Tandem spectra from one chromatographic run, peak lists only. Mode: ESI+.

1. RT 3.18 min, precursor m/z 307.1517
103.1267	4
118.0842	3
120.0847	3
121.0647	6
130.0540	3
131.0662	3
131.0916	4
138.9983	3
170.0634	3
181.0475	3
183.1026	3
185.2028	3
253.0815	4
257.0925	4
269.2190	3
288.1338	3
291.0939	6
291.1151	4
291.1529	3
305.1362	6
305.1956	5
307.1517	100

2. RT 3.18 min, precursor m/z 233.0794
86.0970	3
95.0509	5
95.0841	3
105.0329	4
115.0409	4
122.0978	4
131.0540	4
132.1037	3
146.1018	4
148.1142	3
157.0826	4
161.1186	3
168.1043	4
169.1216	4
176.0751	4
179.1271	3
214.1617	3
215.1048	3
215.1709	3
216.1242	3
223.0818	3
233.0779	100

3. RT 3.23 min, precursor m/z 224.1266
81.0649	57
84.0802	63
86.0952	88
93.0692	60
95.0478	56
95.0890	78
99.0430	41
125.0636	42
133.0410	70
137.1020	46
140.1118	42
143.0596	51
147.0838	90
147.1189	41
153.1345	47
161.0967	56
165.0847	51
165.1313	40
189.0949	53
206.0818	42
207.1366	100
208.2162	43

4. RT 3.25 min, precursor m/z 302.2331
124.0686	18
137.0646	17
140.0662	16
142.1242	19
181.1192	17
184.1056	16
189.1050	19
190.1266	16
202.1481	22
205.1153	18
215.1490	16
231.1715	17
242.2222	16
247.0866	22
249.1854	21
267.1767	18
268.1993	18
277.0876	16
284.2152	22
285.1956	23
286.1694	24
302.2372	100

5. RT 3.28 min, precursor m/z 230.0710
100.9938	9
105.0352	96
106.0383	20
149.0620	54
150.0222	8
150.0656	100
151.0627	8
160.9924	26
163.0334	6
179.0024	12
180.0039	8
181.0161	7
196.9883	10
197.0118	34
198.0098	9
207.0538	11
212.1019	52
212.2048	20
213.1041	16
214.9855	7
215.0224	46
230.0723	80

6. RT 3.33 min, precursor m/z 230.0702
103.1193	94
105.0344	83
106.0382	89
107.0941	36
114.1195	46
115.0337	34
121.1015	36
131.1199	32
139.0777	35
149.0646	82
150.0610	100
167.1030	95
171.1024	44
181.0313	36
185.1181	49
189.1137	43
207.0625	54
212.1055	55
213.1023	44
213.1999	40
214.1068	33
215.0223	66

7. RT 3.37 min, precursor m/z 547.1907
233.0768	12
335.1781	4
337.1041	100
337.1906	2
338.1065	15
339.0753	2
339.1105	4
545.2769	2

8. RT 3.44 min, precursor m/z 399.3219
109.0707	13
149.0616	13
171.0982	13
183.1464	14
211.1342	31
226.1929	19
239.1790	14
243.1714	14
243.2088	19
270.2085	14
295.2268	25
311.2268	19
318.1947	17
354.2273	13
379.2190	18
379.2672	17
380.2662	19
383.3287	15
397.1997	24
397.2515	40
397.3623	16
399.3223	100

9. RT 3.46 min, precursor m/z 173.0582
99.0727	3
105.0555	2
109.1033	4
127.1106	3
134.9799	5
150.0018	4
150.9387	3
155.1093	1
159.0207	4
173.0592	100

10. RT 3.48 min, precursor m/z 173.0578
83.0523	6
99.0877	6
103.1246	9
105.0303	8
105.0649	5
109.0996	7
119.0861	5
137.0903	3
140.1394	6
149.9994	9
153.1468	7
155.1070	11
160.1047	9
162.0641	8
173.0582	100

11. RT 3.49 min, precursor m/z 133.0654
86.0919	20
91.0554	28
103.0621	11
105.0723	100
106.0581	10
133.0675	59

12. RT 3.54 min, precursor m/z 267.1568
83.0493	5
95.0870	7
125.0595	5
135.1227	5
149.0950	9
151.0700	5
151.1023	5
154.1111	5
164.1067	5
184.1730	5
189.0973	6
191.1075	6
196.1132	6
210.1103	7
214.1781	5
223.1290	5
225.1245	6
243.0537	9
245.0446	9
248.1400	8
251.1521	7
267.1534	100

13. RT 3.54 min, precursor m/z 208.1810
86.0992	64
98.0944	83
99.0473	100
103.1254	39
109.0644	39
109.1056	42
113.0293	40
115.1299	58
116.1187	46
122.0955	54
141.1221	44
147.0924	34
151.1300	66
153.0555	35
163.0805	49
166.1232	40
173.1102	47
173.1291	38
187.1314	66
199.1602	47
201.1450	54
208.1816	44

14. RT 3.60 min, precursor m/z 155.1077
84.9567	18
85.0271	21
95.0881	28
96.0938	6
99.0839	43
105.0286	27
109.1059	58
110.1062	22
111.0424	33
113.0640	30
119.0900	19
133.9646	11
137.0601	22
137.0991	69
142.0082	8
153.1430	17
155.1090	100

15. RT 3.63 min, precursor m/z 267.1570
93.0663	8
98.9905	5
107.0498	8
112.0710	6
113.1090	6
119.0858	6
147.0345	5
153.0918	6
155.0740	6
159.1237	6
171.1079	15
179.1067	8
185.1179	7
203.1460	6
205.1566	5
213.1328	6
231.1370	7
236.1293	7
249.1416	10
263.0642	6
265.1434	12
267.1544	100

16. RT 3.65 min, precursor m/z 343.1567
86.0961	11
105.0335	41
123.0807	10
125.0626	16
128.0628	10
153.0842	17
163.0739	100
164.0746	18
166.1192	14
173.1064	12
193.1265	17
198.1539	19
211.1287	16
216.1214	10
230.1497	10
244.1725	12
245.1495	10
289.1790	12
293.2134	15
325.1673	11
327.1853	11
341.2447	20

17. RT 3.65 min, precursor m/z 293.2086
105.0675	33
132.9806	21
137.0865	16
158.0615	16
169.1283	22
179.1487	17
181.1408	19
213.1248	18
223.1303	24
233.1374	21
242.1529	16
260.1413	16
265.1867	21
273.1807	16
273.2339	18
275.2000	34
276.1568	18
276.1978	20
277.1747	28
291.1544	30
291.1919	22
293.2083	100

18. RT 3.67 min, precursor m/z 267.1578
81.0739	11
111.0818	6
137.0547	9
142.1151	9
160.0803	9
176.1296	9
177.1280	7
187.0965	10
195.1248	8
197.1302	10
203.0379	6
208.0951	7
212.1097	7
216.0187	6
218.1279	10
224.1298	6
224.1610	6
233.1942	7
235.1584	7
239.2098	7
265.1573	7
267.1558	100

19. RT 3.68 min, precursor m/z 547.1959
131.1232	4
141.0994	4
230.1652	3
233.0772	24
233.2002	3
234.0790	8
249.1012	4
265.0736	4
292.1897	5
307.1314	4
321.1715	7
323.1905	5
337.0450	8
337.1050	100
338.0715	7
338.1165	14
339.1387	4
340.2129	3
351.2255	4
419.0419	3
545.3130	8
545.3544	10

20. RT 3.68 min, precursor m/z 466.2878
97.0268	5
117.0745	5
130.0473	5
141.0676	7
149.0559	5
172.0673	5
183.1405	5
227.1357	8
233.0742	5
237.1465	5
249.1121	14
250.1210	6
251.1164	6
273.1846	5
362.1470	7
449.2944	6
451.2472	6
463.2492	5
463.2772	6
464.2212	9
464.3138	20
466.2927	100

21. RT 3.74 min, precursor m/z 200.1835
83.0824	22
84.0613	17
85.0322	29
86.0986	26
87.1029	15
97.0965	14
111.0857	13
112.1168	14
123.1150	25
128.1385	17
135.1143	26
141.1341	14
153.1152	14
154.1369	14
167.1264	15
168.1781	15
181.1191	36
183.1024	14
184.1260	15
187.1307	80
188.1346	28
196.2082	100

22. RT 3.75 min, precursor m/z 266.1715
86.0947	4
95.0905	4
108.0525	4
121.0084	3
121.0624	3
130.1147	3
131.0865	4
165.0883	3
170.0844	3
175.1516	4
183.1012	5
185.2071	4
215.0934	3
221.1207	4
229.1242	4
230.1422	3
238.0530	4
249.1009	3
249.1793	4
260.0939	3
262.0047	3
266.1743	100

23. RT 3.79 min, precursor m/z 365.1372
107.0755	2
142.0555	2
148.0900	2
170.0642	2
175.0731	2
177.1254	4
177.1694	2
179.0724	2
181.0483	2
197.1324	2
207.0818	2
212.0523	2
213.1646	2
291.1251	2
346.2798	2
349.2018	4
349.2361	4
363.1327	3
363.1760	8
363.2087	6
363.2680	6
365.1352	100

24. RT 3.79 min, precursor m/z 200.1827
84.0748	21
87.1012	37
98.0672	22
99.0843	17
103.1270	20
109.1021	100
112.1066	24
137.1361	21
140.9692	18
141.0360	17
142.1546	20
143.1411	38
144.1813	24
153.0564	17
155.1131	15
173.1103	29
174.1223	22
178.9540	19
180.0565	24
181.1268	20
187.1321	29
197.0340	19

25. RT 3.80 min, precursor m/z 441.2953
96.0820	19
148.0602	16
149.0654	17
233.0764	100
253.1526	16
282.1910	28
289.1982	16
299.1742	18
299.2364	18
302.1484	20
308.1810	19
325.2093	44
397.2882	29
397.3168	17
421.3020	22
423.3256	20
424.2972	15
425.2729	16
439.1933	36
439.2633	20
439.2968	23
439.3373	20

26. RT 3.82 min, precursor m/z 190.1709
85.0643	22
95.0893	35
105.0704	100
115.0295	8
119.0830	20
121.0691	29
122.0756	23
122.0995	89
125.1007	21
167.1609	28
176.1484	23

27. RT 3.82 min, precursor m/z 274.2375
93.0585	51
95.0696	58
125.0922	43
130.0319	55
131.1091	52
159.1056	46
165.0970	56
174.1073	58
200.2042	48
229.1621	45
239.1791	42
240.1416	42
255.1614	100
256.2148	67
257.2109	48
258.2402	45
260.1893	57
261.2010	42
262.1846	52
264.2032	47
266.7155	52
272.0730	56

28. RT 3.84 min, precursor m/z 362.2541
83.0521	11
97.0686	13
99.0818	20
105.0332	22
163.0757	100
164.0834	29
172.1361	12
173.1194	18
196.1345	16
214.1478	12
217.1178	12
227.1268	11
244.1524	33
245.1526	12
246.1705	15
279.2048	11
311.2057	11
326.2015	11
345.2205	11
360.2224	22
360.2722	41
362.2559	78

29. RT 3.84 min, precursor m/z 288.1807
86.0954	89
99.0393	66
100.1103	100
109.0879	75
113.0881	63
144.9608	63
161.0958	82
179.0648	71
185.0859	67
196.1316	61
197.1969	74
203.1455	74
212.1642	94
213.1326	63
223.0582	63
233.0309	64
233.1341	62
237.1385	62
241.1783	78
253.1884	89
285.1141	71
286.2123	94

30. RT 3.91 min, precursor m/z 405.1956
116.0735	24
123.0859	25
179.1036	27
213.0403	24
215.1837	24
217.0866	25
217.1259	27
227.1360	50
230.2019	28
233.0800	29
240.1213	30
243.1341	31
245.1360	34
291.1816	25
387.1670	36
387.2122	41
387.2566	25
403.1829	35
403.2232	64
403.2733	35
403.3282	55
405.1917	100

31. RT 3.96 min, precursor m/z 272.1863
93.0702	12
100.0773	13
102.0599	8
105.0687	9
111.0839	12
116.1099	8
121.1118	9
130.0905	12
149.0612	11
149.1264	10
168.1702	12
173.0988	8
213.1557	16
215.1366	12
235.1315	9
244.1098	13
245.1215	8
248.1953	8
253.1469	10
255.1516	15
256.1620	13
272.1875	100

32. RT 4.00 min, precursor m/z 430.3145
118.0868	100
119.0917	9
137.1013	8
222.1450	8
233.0787	11
243.2092	7
259.2043	10
270.2012	9
276.1878	7
277.2171	30
278.2296	17
290.1812	6
293.2120	7
295.2238	15
299.1743	7
311.2255	12
326.1797	7
394.3051	8
412.2984	33
413.3074	11
428.2671	39
430.3157	53

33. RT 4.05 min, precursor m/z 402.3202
116.1049	10
163.0726	10
186.1808	7
211.0974	5
216.1890	13
217.1931	9
240.1907	7
258.2016	23
259.2212	6
288.2190	14
293.1622	5
293.2092	6
301.1107	6
311.1526	6
311.2240	5
312.2076	5
330.2090	9
384.3146	14
385.3187	6
400.2602	6
400.3015	10
402.3192	100

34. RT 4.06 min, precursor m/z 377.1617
93.0714	58
105.0373	50
121.1041	37
160.9913	60
168.0302	33
175.1402	40
178.9993	38
179.1167	42
232.1453	47
249.0878	78
254.1587	33
258.1013	100
292.1514	37
295.0627	37
307.1873	40
313.0947	81
315.1652	34
357.2112	35
358.2072	33
359.2476	55
360.2520	83
375.1356	38

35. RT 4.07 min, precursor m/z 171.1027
85.0646	24
99.0488	13
101.0135	17
102.0240	17
105.0265	11
111.0448	14
125.0974	34
128.0687	14
149.1171	15
151.0138	12
171.1043	100

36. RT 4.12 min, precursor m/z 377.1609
105.0354	7
118.0521	4
121.0671	4
160.9923	11
163.0758	8
173.1216	5
179.0009	11
197.0134	10
204.1073	4
215.0231	8
249.1491	4
255.0576	4
258.1006	100
259.1097	5
260.0952	5
277.0724	10
289.1297	5
295.0810	20
296.1059	5
313.0959	9
362.2794	6
375.2172	10

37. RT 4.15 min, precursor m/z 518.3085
155.1074	5
189.1212	8
195.1398	5
211.0590	6
213.1437	6
233.1257	6
240.1997	8
251.0863	5
258.2026	7
261.1106	47
262.1111	7
269.1028	6
280.1895	100
281.1375	5
281.1921	17
295.2354	5
351.1865	15
369.1893	16
370.2015	9
387.2001	20
388.2168	10
516.3323	7

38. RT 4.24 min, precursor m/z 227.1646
91.0615	27
93.0729	53
94.0594	29
98.1017	25
99.0356	46
100.0717	25
123.1147	27
127.0686	27
137.1012	24
141.0772	26
149.0631	100
149.0941	44
153.0853	37
158.1525	41
167.1134	27
167.1424	48
190.1382	32
191.1222	24
208.1272	35
209.1228	60
209.1472	90
227.1682	93

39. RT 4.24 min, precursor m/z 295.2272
86.0965	26
95.0907	31
97.0654	42
99.0806	38
109.0622	44
123.1200	30
137.1027	26
151.0856	26
152.1431	27
164.1369	26
170.1191	25
177.0894	28
189.1220	27
205.1439	27
250.2150	25
257.1871	60
267.2838	28
275.2106	46
276.2078	68
277.2140	100
278.2166	48
293.2222	98

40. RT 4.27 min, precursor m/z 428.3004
95.0833	15
100.0784	8
149.0666	13
223.1336	10
237.1786	10
238.1813	9
241.2106	13
241.2324	9
277.2181	9
279.2299	9
291.2000	8
293.2023	14
295.2254	10
307.1164	11
311.2159	14
409.2846	9
410.2811	9
410.3070	10
412.2958	9
426.2893	21
426.3360	13
428.3011	100

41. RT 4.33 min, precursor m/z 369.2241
93.0732	7
98.0670	8
99.0791	8
139.0790	10
149.0680	8
163.1098	8
184.1548	8
189.1185	8
195.0980	12
196.1029	8
205.1222	9
224.1996	9
252.1262	7
281.1427	18
349.2010	13
351.2438	18
352.2258	9
352.2865	8
353.2572	8
367.2077	47
367.2914	10
369.2238	100

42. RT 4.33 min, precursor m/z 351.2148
109.0665	7
151.1147	9
195.0956	7
196.1263	9
206.1953	6
227.2090	6
232.1123	7
243.1853	6
252.2068	6
271.1664	6
305.2447	6
307.2221	6
315.1922	7
317.1556	7
333.3039	8
335.1526	10
335.2189	8
349.1390	6
349.1940	67
349.2486	7
349.2824	14
351.2104	100

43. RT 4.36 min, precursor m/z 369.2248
137.0980	5
175.1209	5
186.1900	7
195.0923	10
209.1189	13
213.1481	5
221.1225	5
235.1310	6
236.1241	6
276.1991	5
277.2154	11
281.1387	19
282.1394	7
291.1885	5
317.2021	7
349.2040	5
349.3028	8
352.2540	5
367.2097	94
367.2688	6
367.2965	15
369.2234	100

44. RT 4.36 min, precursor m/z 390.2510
88.0410	11
97.1049	10
100.0389	18
118.0518	43
163.1515	10
171.1055	14
189.1089	23
197.0173	10
202.1494	10
214.1655	16
227.1340	13
233.0796	11
240.1616	14
253.1636	13
276.1729	13
335.2375	12
336.2328	10
353.2587	10
354.2486	12
371.2615	15
388.2681	12
390.2460	100

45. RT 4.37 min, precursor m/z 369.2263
109.0980	3
181.0878	3
195.1032	3
209.1141	13
236.1191	4
237.1450	3
251.1177	5
254.1299	3
277.2132	4
281.1359	37
282.1376	6
293.1820	3
334.2186	4
335.2177	4
351.2514	9
352.2301	4
367.1591	10
367.2072	57
367.2636	4
367.2892	4
367.3224	3
369.2241	100

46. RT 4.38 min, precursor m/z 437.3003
123.0576	9
125.0877	3
141.0691	3
155.1111	4
169.1202	3
193.1219	4
211.1308	3
240.1196	3
251.1716	3
279.2277	3
317.1422	4
321.2536	4
335.2068	3
401.2569	4
418.2213	3
419.3000	5
420.2796	3
422.2630	6
435.1604	4
435.2065	6
435.2752	13
437.3024	100

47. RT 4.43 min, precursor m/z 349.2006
123.1216	5
124.0480	5
173.1203	16
175.1613	5
179.1151	6
197.1172	5
207.1233	14
211.0943	9
219.0546	5
221.0980	6
234.1363	7
249.0862	5
251.1306	5
276.1965	6
277.2136	6
312.2432	6
329.2155	7
332.1756	6
333.1868	6
333.2177	5
347.1734	16
349.1990	100

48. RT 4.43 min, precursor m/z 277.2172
91.0540	19
93.0746	19
95.0218	14
95.0902	13
99.0054	18
112.0927	18
127.0399	15
131.0913	14
134.0703	15
135.0707	17
143.1032	30
156.1727	41
157.1842	12
166.9951	13
181.1204	15
191.1450	15
193.1277	13
231.2100	18
259.1770	20
259.2030	28
275.2595	13
277.2207	100

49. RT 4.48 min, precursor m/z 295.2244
91.0566	14
93.0698	25
96.0515	16
120.0809	14
123.0794	25
129.0906	15
153.0915	21
165.1306	19
174.1231	17
177.1282	26
189.1096	28
213.1305	15
231.2187	16
259.1714	40
262.2026	14
275.2050	26
276.1944	16
277.1669	41
277.2182	100
278.2215	36
279.1944	29
293.2101	99

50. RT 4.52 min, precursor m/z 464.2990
167.0747	7
168.0321	7
168.0634	27
169.0699	20
170.0812	100
171.0828	14
173.1357	8
208.1270	7
260.1659	7
262.1809	9
263.1219	7
263.1553	14
264.1554	13
277.2140	14
292.1826	10
432.2747	27
433.2774	12
446.2491	8
446.2977	17
462.2397	7
462.3241	11
464.3028	51

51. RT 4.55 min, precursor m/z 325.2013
81.0363	35
139.0787	27
167.1069	25
189.1225	24
193.0935	34
201.1456	30
207.1400	28
239.1307	26
245.0355	24
247.1619	23
265.1939	31
289.1629	35
289.1917	28
291.2010	48
307.1947	53
308.2347	38
309.2069	47
323.1421	45
323.1833	29
323.2250	50
323.2638	55
325.1970	100

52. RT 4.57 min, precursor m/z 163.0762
105.0341	41
106.0387	5
135.1104	9
163.0730	100

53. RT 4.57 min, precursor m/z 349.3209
105.0326	11
125.0964	7
131.0561	5
142.1190	5
151.1121	5
154.1248	8
172.1381	10
174.0642	7
185.0974	7
201.0932	7
227.1220	10
228.2010	6
263.2086	10
264.1949	7
277.2283	8
295.2353	9
331.1165	6
332.2875	24
333.2991	10
347.1851	55
347.2460	6
349.3178	100

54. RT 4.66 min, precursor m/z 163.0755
105.0332	43
105.1197	3
106.0297	11
135.1146	4
163.0731	100

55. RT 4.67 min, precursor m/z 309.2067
107.0518	51
111.0478	33
121.0647	43
133.0963	30
135.0853	31
147.1179	67
155.1055	46
165.0904	31
165.1243	36
175.1135	72
176.1196	37
193.1198	67
194.0443	37
235.1395	28
239.1402	28
263.1980	40
275.1964	32
289.1837	35
290.1768	35
291.1974	93
292.1915	33
293.2040	100

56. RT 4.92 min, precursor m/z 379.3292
91.0295	6
92.0593	6
107.0834	8
129.1216	6
154.1243	6
196.2015	7
250.1453	6
261.0683	7
263.2019	6
273.2330	6
317.1990	6
359.2309	6
361.2361	10
363.2270	10
363.2514	6
364.3206	6
365.3588	12
377.1780	18
377.2146	17
377.2635	7
377.3134	7
379.3347	100

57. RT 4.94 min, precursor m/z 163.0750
105.0324	52
119.0890	4
163.0713	100

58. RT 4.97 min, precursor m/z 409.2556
99.0807	5
100.0744	5
147.0810	5
149.0977	6
151.0424	5
197.0844	5
221.1147	5
222.1797	5
235.2299	5
236.1368	5
293.1917	5
293.2158	8
374.3143	5
390.2925	10
391.2632	7
391.3115	8
392.2720	5
394.2962	6
407.1731	15
407.2375	18
407.3193	9
409.2552	100

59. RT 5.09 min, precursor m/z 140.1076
81.0615	12
97.1022	10
116.0007	19
122.0979	12
123.1097	14
123.1232	12
140.1108	100

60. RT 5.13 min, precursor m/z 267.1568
91.0562	8
98.0559	8
114.0845	7
127.1138	5
156.1042	7
168.9905	4
169.8979	6
176.0712	6
178.1426	5
195.1615	7
195.1873	6
204.1725	4
209.1864	5
222.1668	6
224.2039	6
232.1320	5
247.1347	4
247.2227	5
249.1497	4
255.1865	7
258.2199	6
267.1546	100

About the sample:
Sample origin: Homo sapiens
Mass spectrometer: maXis
Extract: 80% methanol
Treatment: decomposition of donor body outdoors
Method: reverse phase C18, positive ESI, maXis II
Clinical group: deceased
Material: skin swab
Study: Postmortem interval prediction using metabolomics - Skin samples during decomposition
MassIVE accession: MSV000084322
